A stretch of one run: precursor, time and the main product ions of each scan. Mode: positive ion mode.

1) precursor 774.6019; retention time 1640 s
peak 478.282 175, peak 490.332 50, peak 492.199 396, peak 496.061 117, peak 504.138 866, peak 506.200 78, peak 507.990 57, peak 510.222 999, peak 518.004 57, peak 518.524 181, peak 522.092 104, peak 524.288 86, peak 536.232 250, peak 591.577 63, peak 630.430 53, peak 631.372 109, peak 632.371 337, peak 633.173 53, peak 727.609 53, peak 730.943 92, peak 731.500 92, peak 755.895 57

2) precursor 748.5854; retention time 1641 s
peak 428.922 38, peak 430.925 36, peak 463.266 76, peak 464.185 115, peak 478.244 461, peak 482.306 55, peak 491.490 33, peak 492.144 277, peak 496.192 124, peak 506.292 138, peak 509.413 43, peak 510.292 321, peak 524.261 107, peak 565.379 44, peak 604.257 181, peak 604.868 44, peak 605.493 125, peak 606.308 999, peak 607.305 181, peak 679.799 65, peak 705.477 39, peak 730.326 96

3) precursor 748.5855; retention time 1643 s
peak 385.119 69, peak 414.848 62, peak 463.281 326, peak 464.302 175, peak 478.360 426, peak 490.932 60, peak 492.375 517, peak 496.050 175, peak 506.110 68, peak 508.238 89, peak 509.248 171, peak 509.906 245, peak 510.418 294, peak 524.170 107, peak 565.500 106, peak 604.069 68, peak 604.631 230, peak 605.318 207, peak 606.319 999, peak 607.312 180, peak 705.318 71, peak 730.409 251

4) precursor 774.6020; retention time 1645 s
peak 339.351 87, peak 386.392 59, peak 464.296 125, peak 478.299 201, peak 490.232 136, peak 491.947 283, peak 492.582 232, peak 496.246 75, peak 504.197 699, peak 510.177 999, peak 518.253 162, peak 522.278 161, peak 524.240 233, peak 536.270 350, peak 591.336 345, peak 595.509 115, peak 631.864 243, peak 632.604 116, peak 633.133 183, peak 671.038 52, peak 713.351 136, peak 714.497 46

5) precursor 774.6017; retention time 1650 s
peak 313.194 81, peak 445.040 84, peak 477.993 209, peak 490.231 282, peak 492.184 652, peak 496.329 196, peak 504.183 999, peak 506.043 104, peak 506.543 179, peak 510.184 543, peak 518.156 173, peak 522.266 79, peak 524.186 96, peak 536.129 323, peak 591.223 353, peak 594.847 47, peak 631.645 86, peak 632.204 211, peak 632.879 52, peak 633.625 68, peak 731.131 110, peak 756.614 49

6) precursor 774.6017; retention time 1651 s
peak 266.734 45, peak 414.361 48, peak 478.167 102, peak 490.375 147, peak 492.196 393, peak 496.480 72, peak 504.146 999, peak 506.318 218, peak 508.414 64, peak 510.187 685, peak 518.397 239, peak 522.044 155, peak 524.129 105, peak 536.308 339, peak 564.339 50, peak 577.501 140, peak 591.232 178, peak 629.300 59, peak 631.560 72, peak 632.443 47, peak 730.681 45, peak 731.268 356

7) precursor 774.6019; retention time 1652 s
peak 433.175 41, peak 445.079 49, peak 464.202 75, peak 477.739 52, peak 478.301 139, peak 490.212 243, peak 492.235 582, peak 495.255 40, peak 495.936 104, peak 504.199 934, peak 506.303 120, peak 510.188 999, peak 518.004 195, peak 522.274 77, peak 524.050 305, peak 536.169 311, peak 591.065 142, peak 632.192 92, peak 633.319 141, peak 731.253 226, peak 741.227 61, peak 757.305 61

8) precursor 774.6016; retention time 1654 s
peak 313.277 103, peak 445.483 37, peak 478.311 220, peak 490.153 303, peak 492.188 555, peak 496.166 139, peak 504.186 999, peak 506.133 193, peak 510.159 697, peak 518.283 353, peak 522.083 161, peak 524.129 267, peak 536.229 415, peak 577.463 54, peak 591.275 469, peak 630.472 56, peak 632.383 288, peak 633.534 65, peak 730.845 264, peak 731.490 245, peak 738.441 161, peak 756.866 62

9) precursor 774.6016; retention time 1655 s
peak 325.909 35, peak 369.400 28, peak 478.416 121, peak 490.174 211, peak 492.202 633, peak 496.089 76, peak 504.219 999, peak 506.246 146, peak 507.347 24, peak 510.204 576, peak 518.236 290, peak 522.211 197, peak 524.057 132, peak 536.322 191, peak 591.436 285, peak 595.482 55, peak 612.015 47, peak 630.194 26, peak 632.309 142, peak 632.945 43, peak 633.659 76, peak 731.244 400

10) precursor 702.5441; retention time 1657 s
peak 266.184 115, peak 292.180 24, peak 313.144 65, peak 339.125 221, peak 364.102 999, peak 390.110 474, peak 392.142 11, peak 684.261 108

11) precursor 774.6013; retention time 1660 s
peak 313.172 35, peak 369.100 32, peak 386.143 24, peak 478.248 91, peak 490.172 92, peak 492.194 305, peak 504.184 438, peak 506.199 67, peak 508.167 31, peak 510.206 406, peak 518.121 173, peak 522.184 86, peak 524.183 126, peak 536.208 153, peak 591.377 61, peak 630.475 24, peak 631.553 107, peak 632.290 316, peak 633.178 77, peak 651.255 31, peak 728.488 42, peak 731.138 999

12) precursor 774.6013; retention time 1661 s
peak 463.150 78, peak 478.304 120, peak 490.068 133, peak 492.262 341, peak 496.184 73, peak 504.193 493, peak 504.845 55, peak 509.106 58, peak 510.202 393, peak 518.373 143, peak 522.207 251, peak 524.267 145, peak 536.539 123, peak 591.211 225, peak 595.510 44, peak 630.376 106, peak 631.818 125, peak 632.464 383, peak 633.354 121, peak 731.174 999, peak 731.882 64, peak 756.249 47

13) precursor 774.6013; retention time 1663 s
peak 313.216 22, peak 414.281 43, peak 445.066 23, peak 478.353 45, peak 490.256 122, peak 492.069 188, peak 496.166 50, peak 504.196 428, peak 506.281 93, peak 510.123 284, peak 518.345 28, peak 522.187 56, peak 524.252 65, peak 536.202 49, peak 577.548 18, peak 591.319 66, peak 611.096 19, peak 630.420 66, peak 631.393 84, peak 632.339 350, peak 633.338 93, peak 731.165 999

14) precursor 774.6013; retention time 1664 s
peak 414.261 47, peak 445.200 65, peak 478.239 35, peak 490.219 128, peak 492.247 247, peak 496.081 49, peak 504.165 362, peak 506.440 27, peak 509.411 23, peak 510.150 456, peak 518.074 129, peak 522.099 56, peak 524.346 23, peak 591.324 68, peak 630.363 48, peak 631.240 89, peak 632.199 291, peak 633.338 152, peak 730.359 23, peak 731.184 999, peak 756.581 58, peak 757.297 27

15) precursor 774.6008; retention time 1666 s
peak 414.308 55, peak 478.120 76, peak 490.099 108, peak 492.162 345, peak 504.208 429, peak 506.087 99, peak 508.388 40, peak 510.324 196, peak 518.287 114, peak 522.359 116, peak 524.192 69, peak 536.311 44, peak 564.343 42, peak 589.123 43, peak 629.694 66, peak 630.305 102, peak 632.302 646, peak 633.509 96, peak 651.100 33, peak 672.431 60, peak 730.703 96, peak 731.215 999

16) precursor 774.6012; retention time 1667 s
peak 414.176 45, peak 463.216 25, peak 478.220 51, peak 481.286 12, peak 490.272 79, peak 492.174 165, peak 496.252 44, peak 504.215 308, peak 506.217 52, peak 508.511 24, peak 510.140 316, peak 518.378 28, peak 521.941 46, peak 524.206 85, peak 536.305 21, peak 591.514 34, peak 611.562 12, peak 630.349 67, peak 631.456 48, peak 632.282 399, peak 633.416 128, peak 731.158 999

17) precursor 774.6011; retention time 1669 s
peak 414.167 78, peak 463.079 50, peak 478.418 63, peak 481.097 46, peak 490.028 75, peak 492.222 183, peak 496.173 31, peak 504.158 318, peak 506.284 41, peak 510.177 268, peak 518.260 23, peak 522.060 27, peak 524.248 22, peak 591.432 92, peak 630.321 161, peak 631.246 97, peak 632.266 495, peak 633.236 150, peak 714.737 34, peak 730.322 22, peak 731.122 999, peak 731.805 37

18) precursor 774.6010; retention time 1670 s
peak 414.299 35, peak 481.199 38, peak 490.083 111, peak 492.190 191, peak 504.178 315, peak 506.326 69, peak 509.575 28, peak 510.271 366, peak 518.237 42, peak 522.326 44, peak 524.264 50, peak 536.138 37, peak 590.940 26, peak 591.463 77, peak 630.292 98, peak 631.258 167, peak 632.328 632, peak 633.403 148, peak 651.473 27, peak 731.071 999, peak 731.574 223, peak 757.280 23

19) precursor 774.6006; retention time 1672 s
peak 414.123 66, peak 463.095 48, peak 481.084 20, peak 490.286 39, peak 492.179 158, peak 496.200 19, peak 504.040 166, peak 504.818 25, peak 506.058 21, peak 506.568 19, peak 509.147 26, peak 510.212 160, peak 518.329 34, peak 536.284 20, peak 629.613 31, peak 630.401 72, peak 631.276 55, peak 632.373 361, peak 633.319 91, peak 651.171 20, peak 731.210 999, peak 756.229 23

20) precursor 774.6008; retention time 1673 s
peak 414.047 28, peak 463.174 75, peak 478.258 63, peak 481.235 21, peak 490.357 101, peak 492.278 87, peak 496.383 27, peak 504.244 153, peak 506.127 47, peak 509.759 28, peak 510.262 148, peak 518.191 34, peak 522.018 38, peak 524.169 36, peak 536.388 19, peak 630.368 75, peak 631.411 156, peak 632.283 518, peak 633.227 92, peak 651.272 36, peak 730.684 68, peak 731.194 999

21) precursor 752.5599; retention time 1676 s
peak 294.217 117, peak 361.154 153, peak 392.140 999, peak 611.198 13, peak 734.268 75

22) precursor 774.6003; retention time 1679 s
peak 414.173 59, peak 460.438 17, peak 463.166 50, peak 490.150 47, peak 492.081 76, peak 504.250 161, peak 506.283 31, peak 509.350 20, peak 510.209 102, peak 518.455 14, peak 522.214 49, peak 524.326 31, peak 536.360 13, peak 589.770 13, peak 591.141 40, peak 630.326 87, peak 631.129 71, peak 631.651 42, peak 632.345 401, peak 633.370 145, peak 651.403 18, peak 731.211 999

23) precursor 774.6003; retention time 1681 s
peak 396.399 10, peak 414.108 51, peak 462.898 11, peak 480.848 13, peak 490.352 42, peak 492.217 42, peak 503.842 24, peak 504.416 68, peak 506.318 30, peak 510.182 72, peak 521.906 11, peak 524.035 22, peak 536.314 18, peak 591.486 17, peak 630.251 64, peak 630.995 35, peak 631.498 29, peak 632.281 286, peak 633.378 113, peak 651.420 17, peak 731.199 999

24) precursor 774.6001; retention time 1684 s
peak 414.140 31, peak 463.232 44, peak 478.296 24, peak 481.151 30, peak 490.205 35, peak 492.181 48, peak 504.238 121, peak 505.904 12, peak 506.445 16, peak 509.210 11, peak 510.302 86, peak 524.281 30, peak 536.277 23, peak 630.168 84, peak 631.146 56, peak 632.213 353, peak 633.145 116, peak 651.318 22, peak 731.171 999, peak 755.373 11, peak 756.666 14

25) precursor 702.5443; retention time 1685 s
peak 266.168 122, peak 292.197 19, peak 313.133 57, peak 339.142 221, peak 364.087 999, peak 390.096 417, peak 392.110 44, peak 684.262 102

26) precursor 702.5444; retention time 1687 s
peak 266.181 118, peak 292.212 21, peak 313.115 53, peak 339.136 211, peak 364.117 999, peak 390.115 388, peak 392.117 43, peak 684.235 104

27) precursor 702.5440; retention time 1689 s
peak 266.177 117, peak 292.209 20, peak 313.153 49, peak 339.134 204, peak 364.112 999, peak 390.117 388, peak 392.122 49, peak 684.266 107

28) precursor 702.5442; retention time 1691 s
peak 266.160 117, peak 292.180 20, peak 313.155 48, peak 339.144 226, peak 364.113 999, peak 390.136 382, peak 392.122 53, peak 684.267 107

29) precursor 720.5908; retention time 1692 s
peak 434.372 109, peak 464.148 156, peak 478.363 239, peak 482.219 999, peak 488.943 36, peak 496.204 31, peak 518.365 32, peak 524.286 48, peak 537.379 226, peak 554.796 57, peak 577.922 136, peak 578.441 600, peak 579.353 252, peak 581.548 26, peak 654.700 74, peak 658.279 37, peak 661.912 64, peak 677.385 51, peak 679.035 51, peak 701.468 262, peak 702.420 116, peak 703.390 103

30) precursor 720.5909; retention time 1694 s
peak 336.784 46, peak 462.121 47, peak 464.290 144, peak 478.321 202, peak 479.357 122, peak 480.366 52, peak 482.189 999, peak 577.173 52, peak 578.313 550, peak 579.195 155, peak 590.367 43, peak 590.888 48, peak 592.260 94, peak 605.089 73, peak 622.184 49, peak 638.140 38, peak 672.780 45, peak 674.345 89, peak 677.327 126, peak 700.447 58, peak 701.984 396, peak 702.713 48

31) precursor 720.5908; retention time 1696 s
peak 277.214 50, peak 419.036 62, peak 438.383 50, peak 464.400 139, peak 478.440 169, peak 479.271 117, peak 482.261 999, peak 537.300 205, peak 577.882 147, peak 578.510 234, peak 579.311 316, peak 588.114 43, peak 605.478 116, peak 608.865 41, peak 637.363 45, peak 638.834 67, peak 660.756 69, peak 673.880 52, peak 683.949 67, peak 701.495 158, peak 702.239 184, peak 702.817 88

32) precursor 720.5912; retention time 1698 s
peak 478.179 284, peak 482.233 999, peak 483.417 36, peak 521.112 73, peak 563.917 37, peak 577.627 75, peak 578.297 607, peak 578.933 381, peak 579.536 831, peak 599.370 93, peak 603.328 60, peak 608.710 71, peak 639.368 112, peak 657.218 269, peak 663.284 59, peak 674.250 37, peak 697.422 234, peak 700.595 155, peak 701.482 560, peak 702.435 275, peak 703.048 146, peak 705.524 80

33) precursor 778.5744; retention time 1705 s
peak 294.187 144, peak 361.186 12, peak 364.148 58, peak 387.132 295, peak 390.156 17, peak 392.143 999, peak 415.123 23, peak 418.103 123, peak 593.296 19, peak 637.085 26, peak 760.272 105

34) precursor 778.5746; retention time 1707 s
peak 294.209 146, peak 320.212 12, peak 361.071 13, peak 364.149 41, peak 387.145 281, peak 390.178 12, peak 392.148 999, peak 415.165 13, peak 418.132 118, peak 593.376 14, peak 637.161 33, peak 760.250 104

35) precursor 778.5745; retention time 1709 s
peak 294.189 150, peak 320.327 10, peak 361.224 15, peak 364.113 29, peak 387.141 273, peak 392.121 999, peak 418.114 100, peak 593.368 17, peak 637.106 31, peak 760.232 103

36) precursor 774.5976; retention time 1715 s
peak 292.241 14, peak 338.220 33, peak 339.225 139, peak 390.279 15, peak 414.141 50, peak 436.042 53, peak 463.092 37, peak 481.073 43, peak 504.259 11, peak 510.142 11, peak 633.334 108, peak 731.141 999, peak 755.864 16, peak 756.694 14, peak 765.158 10

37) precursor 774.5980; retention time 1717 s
peak 338.202 43, peak 339.103 108, peak 390.137 11, peak 414.165 54, peak 436.104 73, peak 463.283 35, peak 481.158 21, peak 504.301 12, peak 631.499 15, peak 633.353 102, peak 651.076 32, peak 683.645 13, peak 731.139 999, peak 731.643 107, peak 756.394 30

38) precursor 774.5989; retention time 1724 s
peak 292.295 11, peak 338.230 72, peak 339.276 175, peak 396.182 14, peak 414.131 40, peak 436.120 70, peak 463.208 38, peak 481.114 17, peak 581.961 12, peak 633.243 103, peak 651.493 34, peak 731.169 999, peak 731.706 68, peak 755.335 13, peak 755.987 60, peak 756.544 34

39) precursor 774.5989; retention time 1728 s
peak 338.139 82, peak 339.214 169, peak 414.227 61, peak 435.891 75, peak 463.169 64, peak 481.159 20, peak 490.283 32, peak 505.985 13, peak 600.836 11, peak 610.029 11, peak 631.328 14, peak 632.398 13, peak 633.324 127, peak 681.588 14, peak 727.969 19, peak 730.448 29, peak 731.187 999, peak 756.194 44

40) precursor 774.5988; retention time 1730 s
peak 338.020 81, peak 339.184 168, peak 414.224 62, peak 436.168 67, peak 463.195 26, peak 481.078 20, peak 490.092 13, peak 506.123 14, peak 631.441 13, peak 633.288 101, peak 633.802 22, peak 651.314 54, peak 672.337 11, peak 731.211 999, peak 755.963 20, peak 756.495 42

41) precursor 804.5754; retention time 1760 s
peak 294.323 13, peak 348.164 15, peak 359.122 10, peak 364.160 22, peak 390.256 26, peak 392.123 117, peak 413.191 45, peak 418.271 15, peak 441.168 16, peak 444.281 26, peak 446.184 137, peak 605.353 16, peak 606.317 17, peak 619.282 999, peak 786.036 32, peak 786.565 26

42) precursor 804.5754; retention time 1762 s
peak 294.293 34, peak 359.159 11, peak 364.028 13, peak 390.114 26, peak 392.096 187, peak 413.170 38, peak 418.289 14, peak 441.136 11, peak 444.125 53, peak 446.148 142, peak 605.244 12, peak 606.288 11, peak 618.581 14, peak 619.296 999, peak 619.931 12, peak 786.384 49

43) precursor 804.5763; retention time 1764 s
peak 294.297 50, peak 359.107 13, peak 364.266 21, peak 390.045 22, peak 392.160 341, peak 413.105 97, peak 418.108 28, peak 444.129 36, peak 446.201 184, peak 618.750 47, peak 619.327 999, peak 663.290 17, peak 785.653 12, peak 786.361 59

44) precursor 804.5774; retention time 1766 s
peak 294.148 60, peak 364.220 15, peak 390.067 15, peak 392.119 468, peak 413.121 129, peak 418.012 13, peak 441.122 12, peak 444.202 26, peak 446.171 167, peak 605.428 19, peak 619.277 999, peak 663.317 14, peak 786.278 96

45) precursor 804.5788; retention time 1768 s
peak 294.222 80, peak 359.189 21, peak 364.134 22, peak 387.293 10, peak 390.201 15, peak 392.094 636, peak 413.125 174, peak 441.181 14, peak 444.255 21, peak 446.158 161, peak 605.404 17, peak 606.320 15, peak 619.272 999, peak 663.039 27, peak 786.224 93

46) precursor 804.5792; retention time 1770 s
peak 294.260 116, peak 348.361 12, peak 359.190 16, peak 364.204 24, peak 390.236 17, peak 392.149 835, peak 392.684 16, peak 413.106 225, peak 418.209 22, peak 444.226 29, peak 446.178 180, peak 548.712 11, peak 619.283 999, peak 663.214 18, peak 786.200 119

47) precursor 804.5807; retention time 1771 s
peak 294.173 169, peak 359.231 12, peak 364.238 17, peak 392.142 999, peak 413.208 242, peak 418.240 15, peak 441.202 13, peak 444.168 29, peak 446.154 152, peak 605.388 11, peak 606.366 17, peak 619.287 916, peak 663.279 19, peak 786.264 139

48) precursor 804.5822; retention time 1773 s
peak 294.195 153, peak 348.351 12, peak 359.015 19, peak 364.168 14, peak 390.159 16, peak 392.106 999, peak 413.140 286, peak 418.284 16, peak 444.250 22, peak 446.136 126, peak 619.299 775, peak 663.229 15, peak 786.291 131

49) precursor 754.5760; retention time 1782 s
peak 266.268 163, peak 271.117 19, peak 294.290 102, peak 339.184 27, peak 362.190 24, peak 363.227 200, peak 364.178 999, peak 365.286 119, peak 377.267 30, peak 388.123 30, peak 390.192 389, peak 391.137 342, peak 392.228 634, peak 393.127 73, peak 394.369 30, peak 416.256 47, peak 442.071 35, peak 444.378 18, peak 491.372 17, peak 613.240 282, peak 695.200 87, peak 736.422 365

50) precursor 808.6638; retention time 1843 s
peak 389.960 110, peak 390.667 43, peak 391.319 175, peak 391.833 55, peak 490.500 43, peak 506.292 59, peak 524.083 55, peak 581.543 59, peak 584.610 91, peak 622.887 95, peak 667.332 357, peak 674.686 141, peak 690.609 91, peak 720.210 125, peak 721.237 290, peak 733.750 60, peak 749.249 999, peak 762.417 243, peak 764.040 71, peak 766.986 178, peak 775.417 47, peak 790.260 478

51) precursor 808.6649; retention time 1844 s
peak 293.140 139, peak 297.120 106, peak 390.329 254, peak 391.149 175, peak 401.124 140, peak 405.211 100, peak 418.794 99, peak 435.202 174, peak 452.127 88, peak 460.529 132, peak 625.555 122, peak 667.536 125, peak 694.702 108, peak 720.825 379, peak 721.368 432, peak 746.417 82, peak 748.675 513, peak 749.281 999, peak 763.566 319, peak 765.259 205, peak 780.453 139, peak 790.337 344

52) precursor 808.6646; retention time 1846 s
peak 283.052 122, peak 292.291 136, peak 380.794 74, peak 389.952 78, peak 391.219 115, peak 392.281 115, peak 418.364 118, peak 490.920 165, peak 551.043 108, peak 667.442 802, peak 719.874 84, peak 720.419 418, peak 721.074 999, peak 745.134 154, peak 749.149 290, peak 749.688 261, peak 751.358 119, peak 757.867 100, peak 765.453 118, peak 774.478 474, peak 790.377 179, peak 790.917 77

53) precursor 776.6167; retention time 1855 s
peak 355.083 56, peak 391.833 50, peak 394.032 151, peak 444.776 163, peak 451.205 137, peak 492.000 66, peak 523.417 58, peak 591.083 63, peak 606.575 211, peak 633.694 153, peak 634.537 106, peak 635.356 524, peak 670.750 54, peak 685.333 98, peak 687.667 60, peak 716.788 138, peak 723.500 58, peak 726.667 83, peak 733.160 999, peak 741.128 186, peak 758.667 68, peak 766.454 196

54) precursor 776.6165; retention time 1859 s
peak 351.083 65, peak 390.333 52, peak 428.973 137, peak 483.333 41, peak 486.856 152, peak 523.616 114, peak 529.283 143, peak 538.294 88, peak 591.460 95, peak 598.125 223, peak 633.211 114, peak 635.236 187, peak 662.000 72, peak 663.417 47, peak 669.779 178, peak 700.125 90, peak 733.131 999, peak 737.250 44, peak 760.167 62

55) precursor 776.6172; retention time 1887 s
peak 385.195 55, peak 390.330 70, peak 392.340 123, peak 465.038 62, peak 492.161 185, peak 494.368 51, peak 506.402 133, peak 590.861 55, peak 591.473 62, peak 593.589 56, peak 608.247 87, peak 634.580 131, peak 635.352 233, peak 644.326 78, peak 650.407 88, peak 659.399 138, peak 668.863 60, peak 730.030 133, peak 733.167 999, peak 740.664 86, peak 758.591 194, peak 767.456 98

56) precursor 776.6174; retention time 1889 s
peak 392.129 144, peak 398.797 54, peak 414.195 87, peak 478.550 64, peak 496.196 60, peak 506.378 67, peak 509.572 65, peak 524.357 85, peak 529.782 104, peak 538.206 49, peak 562.290 60, peak 591.164 82, peak 623.205 65, peak 634.525 153, peak 635.445 541, peak 645.129 53, peak 695.215 53, peak 713.114 134, peak 728.783 74, peak 733.265 999, peak 740.008 73, peak 748.151 98

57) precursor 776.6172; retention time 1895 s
peak 299.867 33, peak 392.133 50, peak 414.189 117, peak 464.919 60, peak 465.421 37, peak 483.080 75, peak 492.558 59, peak 506.188 60, peak 524.104 91, peak 631.791 49, peak 634.506 46, peak 635.326 218, peak 652.919 71, peak 659.378 46, peak 677.036 32, peak 713.154 51, peak 733.221 999, peak 733.773 44, peak 740.488 47, peak 742.414 37, peak 753.672 50, peak 758.371 36

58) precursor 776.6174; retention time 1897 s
peak 386.413 28, peak 392.130 111, peak 414.278 78, peak 483.234 43, peak 492.228 115, peak 524.212 69, peak 546.045 34, peak 591.537 63, peak 632.894 40, peak 635.459 262, peak 653.455 48, peak 655.193 29, peak 658.951 25, peak 691.283 47, peak 699.074 34, peak 701.384 26, peak 733.137 999, peak 733.736 132, peak 758.127 100, peak 758.637 30, peak 759.197 41, peak 776.626 26

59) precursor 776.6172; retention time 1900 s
peak 292.252 40, peak 307.211 26, peak 376.426 35, peak 392.239 73, peak 413.990 41, peak 444.226 24, peak 463.543 50, peak 465.149 64, peak 478.473 29, peak 492.338 41, peak 506.293 34, peak 538.246 31, peak 562.451 28, peak 591.450 66, peak 593.036 35, peak 635.132 254, peak 635.692 45, peak 665.850 29, peak 677.093 34, peak 733.221 999, peak 738.123 22, peak 758.252 127

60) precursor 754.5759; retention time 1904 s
peak 271.130 12, peak 294.209 113, peak 363.113 174, peak 364.153 14, peak 392.155 999, peak 736.265 97

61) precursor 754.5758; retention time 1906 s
peak 271.203 11, peak 294.166 106, peak 363.088 157, peak 391.460 19, peak 392.122 999, peak 736.199 78

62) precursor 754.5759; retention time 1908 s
peak 271.123 14, peak 294.190 110, peak 363.089 154, peak 392.108 999, peak 420.266 11, peak 736.289 71

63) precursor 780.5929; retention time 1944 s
peak 294.230 114, peak 364.293 26, peak 389.131 233, peak 390.267 18, peak 391.405 10, peak 392.120 999, peak 418.057 29, peak 420.161 53, peak 639.044 20, peak 712.104 14, peak 762.259 98, peak 762.927 13

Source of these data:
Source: Homo sapiens
Preparation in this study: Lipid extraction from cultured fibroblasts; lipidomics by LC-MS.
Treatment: mock infection
Material: fibroblast cells
Genotype: PEX3 knockdown
Title: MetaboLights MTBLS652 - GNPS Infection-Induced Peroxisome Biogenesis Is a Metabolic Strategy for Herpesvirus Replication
